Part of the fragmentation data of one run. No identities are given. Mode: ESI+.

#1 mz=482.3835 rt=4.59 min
89.0604,63  133.0644,332  133.0854,63  177.0908,999  195.0268,39  223.0563,31  267.0141,45  283.1529,380
283.1775,354  377.3360,67  400.2753,56  422.1851,257  441.2876,185  465.3474,47  465.3600,40  465.3748,120

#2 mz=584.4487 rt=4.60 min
133.0641,40  133.0847,21  177.0898,469  195.0362,88  196.0386,77  338.3411,16  371.0531,35  371.2142,114
372.0518,64  372.0679,39  389.0383,17  389.0717,17  390.0640,14  441.3197,23  549.4020,44  566.0961,26
567.4241,15  567.4537,36  584.4521,999

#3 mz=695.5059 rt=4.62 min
338.3392,12  512.4424,229  580.5302,24  580.5514,9  636.4318,300  695.5043,999

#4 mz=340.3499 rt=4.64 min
55.0575,6  69.0707,5  71.0881,10  83.0886,7  95.0849,10  97.0602,23  98.1038,8  126.0990,12
136.1146,6  136.1218,23  137.1212,9  150.1339,16  179.1772,7  227.2189,16  256.2517,37  270.2657,13
270.2801,40  304.3093,18  305.2473,34  305.3116,22  323.3265,137  340.3502,999

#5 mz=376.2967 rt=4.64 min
71.0886,53  89.0254,15  95.0876,31  98.9737,16  171.1035,82  175.1124,83  182.1919,138  256.9593,126
274.9459,52  274.9693,52  341.2839,87  341.3064,174  359.2068,89  359.3177,60  376.2930,999

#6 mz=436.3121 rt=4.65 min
71.0869,46  149.0218,124  275.1595,54  293.1711,41  296.1994,33  374.2734,36  376.2878,508  391.2898,73
394.2932,66  419.1656,999  419.3162,239  419.3503,39  436.3058,488

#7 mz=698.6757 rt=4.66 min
360.3233,981  361.3257,999  653.3145,59  653.3260,69  653.3488,39  681.4517,81

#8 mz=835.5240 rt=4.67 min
164.1141,8  184.0671,16  219.1759,147  280.0936,81  346.1356,34  404.1394,49  417.1477,74  417.1677,37
418.1551,136  419.1518,49  442.2029,25  499.2118,27  544.2805,56  593.2570,95  593.2719,73  594.2717,103
649.3427,123  650.3231,77  706.3517,32  706.3828,64  762.4068,92  818.4862,199  818.5190,69  832.8636,70
835.5319,999

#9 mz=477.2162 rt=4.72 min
159.0805,40  213.1647,34  215.1430,113  223.0520,162  243.1739,44  271.2062,189  279.1142,240  305.0343,175
335.1780,527  361.0958,380  417.1588,999  477.2156,42

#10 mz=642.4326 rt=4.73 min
105.0695,97  119.0856,164  129.0581,33  239.2374,130  297.1108,62  367.2783,31  383.2840,39  385.2935,332
453.1138,144  487.3195,62  487.3404,212  491.3522,36  505.3540,792  509.1805,262  512.1754,54  513.1981,70
565.2522,86  568.2593,48  569.2753,57  621.3074,150  625.3156,418  625.4080,999  625.4493,30  642.4348,733

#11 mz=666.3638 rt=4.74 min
509.1811,109  565.2457,86  621.3079,999  666.3656,999

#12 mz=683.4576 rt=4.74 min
59.0608,101  60.0670,34  195.0424,41  224.0517,87  335.1802,120  336.1799,107  454.1204,62  455.1239,31
509.1986,263  510.1816,127  511.1715,66  511.1911,226  565.2556,139  566.2568,139  567.2576,325  567.2806,69
621.2980,218  622.3170,898  623.3087,959  623.3278,829  662.7786,38  666.3569,150  683.4578,999

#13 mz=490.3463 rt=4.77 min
249.0697,74  305.1312,194  361.1927,540  417.2531,421  473.3158,999  490.3442,67

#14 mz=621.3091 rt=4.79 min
215.1434,49  223.0523,140  241.0628,22  243.1745,20  271.2063,122  279.1151,163  297.1255,24  335.1774,168
397.0597,55  433.1532,70  453.1219,248  509.1832,643  565.2455,424  621.3061,999

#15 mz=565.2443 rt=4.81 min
215.1421,27  223.0514,162  271.2051,37  279.1147,107  335.1761,57  397.0596,44  453.1224,188  509.1834,750
565.2455,999

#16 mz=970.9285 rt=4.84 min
335.1734,75  350.3252,41  509.1723,39  509.1910,52  565.2461,62  621.3040,999  622.3095,85  638.3311,293
660.8891,49  683.2111,49  683.2388,108  970.9398,117

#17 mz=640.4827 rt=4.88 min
336.1804,35  454.1252,47  455.1281,60  510.1875,145  511.1905,272  566.2493,64  567.2528,254  622.3116,39
623.3135,999

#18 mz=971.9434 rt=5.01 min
509.1819,67  565.2491,134  621.3077,999  622.3124,413  623.3097,64  638.3284,213  639.3347,105  683.2279,109
684.2252,52  685.2271,226  971.9421,167

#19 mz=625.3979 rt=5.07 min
59.0635,146  105.0723,627  116.9657,30  129.0565,32  195.0368,336  195.0861,91  237.0833,999  371.0610,125
431.1122,221  477.2399,61  498.0489,62  505.3391,104  506.4025,42  519.3243,84  590.5088,68  607.1324,91
608.3772,69  608.4337,91

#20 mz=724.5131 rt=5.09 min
667.2062,40  683.2297,999  724.5080,212

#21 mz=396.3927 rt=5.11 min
59.0635,999  71.0881,34  101.0623,193  113.1323,75  119.0743,36  149.0232,688  249.0785,83  261.1483,127
361.2051,88  379.2125,402  396.3945,441

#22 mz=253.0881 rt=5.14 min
59.0636,430  88.9379,34  114.9531,32  116.9688,785  134.9778,72  195.0359,999  253.0895,140

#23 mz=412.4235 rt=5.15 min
59.0635,886  87.0486,104  100.1125,52  145.0904,62  175.1346,103  195.0366,72  196.0450,48  217.0192,140
218.0224,102  228.2263,78  232.9829,167  293.0056,29  310.9655,273  311.0112,137  352.0289,97  352.0466,210
354.3750,162  367.2646,132  395.2412,68  395.2632,445  395.2895,34  395.3874,445  412.4224,999

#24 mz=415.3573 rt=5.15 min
85.0659,166  119.0843,45  119.0901,76  151.0730,248  177.0875,176  191.1096,58  205.1200,99  205.1255,119
232.9788,21  239.2427,161  257.2438,89  311.2909,184  341.3011,647  355.3653,79  359.3243,184  398.2920,83
415.3549,999

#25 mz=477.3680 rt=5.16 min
59.0634,271  147.1179,31  195.0356,120  213.1596,92  215.1413,28  223.0510,78  225.0632,76  271.2009,154
271.2130,28  279.1146,184  297.1183,22  305.0295,99  335.1757,277  361.0902,76  361.1071,128  363.3141,56
415.8038,26  417.1623,508  460.3039,27  477.3676,999

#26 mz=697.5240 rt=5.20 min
514.4581,246  638.4496,364  697.5229,999

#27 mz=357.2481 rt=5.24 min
59.0637,47  104.1068,23  118.9204,63  136.9336,37  162.9459,223  180.9591,30  184.0732,21  222.0205,57
236.2362,59  237.0134,21  240.0293,31  284.9647,91  340.3238,37  340.3564,595  348.2451,294  357.2496,999

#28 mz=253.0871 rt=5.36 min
59.0639,399  116.9689,633  134.9788,50  195.0368,999

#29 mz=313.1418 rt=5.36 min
65.0389,38  91.0562,806  118.0898,51  119.0903,57  149.0232,999  195.0350,87  205.0867,631  209.8949,45
296.1957,287  296.3058,90

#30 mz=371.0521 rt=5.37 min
59.0621,200  86.0986,58  116.9695,402  118.9212,45  134.9815,44  136.9423,35  162.9482,269  184.0761,61
184.8606,72  195.0353,924  232.9836,34  240.0373,35  243.1319,94  252.9520,36  262.2451,49  263.2510,213
268.2716,164  268.9448,37  293.0110,39  310.9903,110  311.0068,64  329.0065,304  353.0388,75  354.3730,57
361.7526,524  362.2531,143  371.0535,999

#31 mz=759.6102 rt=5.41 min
184.0740,330  701.5591,999

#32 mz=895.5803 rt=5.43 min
184.0744,169  701.5566,999  895.5887,167

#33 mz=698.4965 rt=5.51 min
119.0860,114  135.0815,9  184.0763,9  229.1250,10  267.2691,12  367.2842,13  385.3016,23  413.3233,13
519.3636,33  519.3760,9  533.3702,11  639.4578,8  653.4374,259  696.2275,9  696.2661,14  698.4979,999

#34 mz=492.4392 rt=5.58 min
165.0903,59  251.0482,90  307.1110,114  363.1684,218  419.2321,169  429.3748,719  447.3544,143  475.2977,288
492.4392,999

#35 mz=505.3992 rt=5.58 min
59.0633,582  444.9878,40  445.3793,22  470.3976,37  505.3990,999

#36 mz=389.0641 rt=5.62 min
116.9687,267  134.9789,37  195.0367,999  371.0549,181  389.0660,68

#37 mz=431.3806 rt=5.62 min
116.9703,70  134.9756,17  163.1150,30  165.0922,94  166.0963,76  167.0724,64  167.1028,37  177.0897,13
189.1275,16  191.1069,16  193.0861,16  195.0363,267  205.1189,37  206.1297,12  221.1427,13  237.0853,391
371.7522,45  403.3716,23  413.0943,24  413.3553,29  431.3776,999

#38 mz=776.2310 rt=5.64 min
86.0993,52  146.9853,87  184.0726,452  185.0786,108  266.9997,56  281.0490,121  297.0852,83  341.0119,72
341.0208,127  355.0661,459  371.1023,405  429.0821,173  445.1170,219  503.0958,114  571.4692,125  593.4509,999
717.4449,936  730.5276,59  741.1887,93  741.2017,132  754.5430,267  756.5446,53  774.5556,95  776.2290,955

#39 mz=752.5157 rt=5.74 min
146.9819,19  184.0743,12  465.2417,6  547.4709,49  569.4526,137  693.4447,155  735.4421,5  735.5704,6
750.1276,7  752.5164,999

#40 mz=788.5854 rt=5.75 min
184.0736,165  730.5364,999  788.5895,184

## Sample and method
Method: positive mode
Run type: pooled QC
Study: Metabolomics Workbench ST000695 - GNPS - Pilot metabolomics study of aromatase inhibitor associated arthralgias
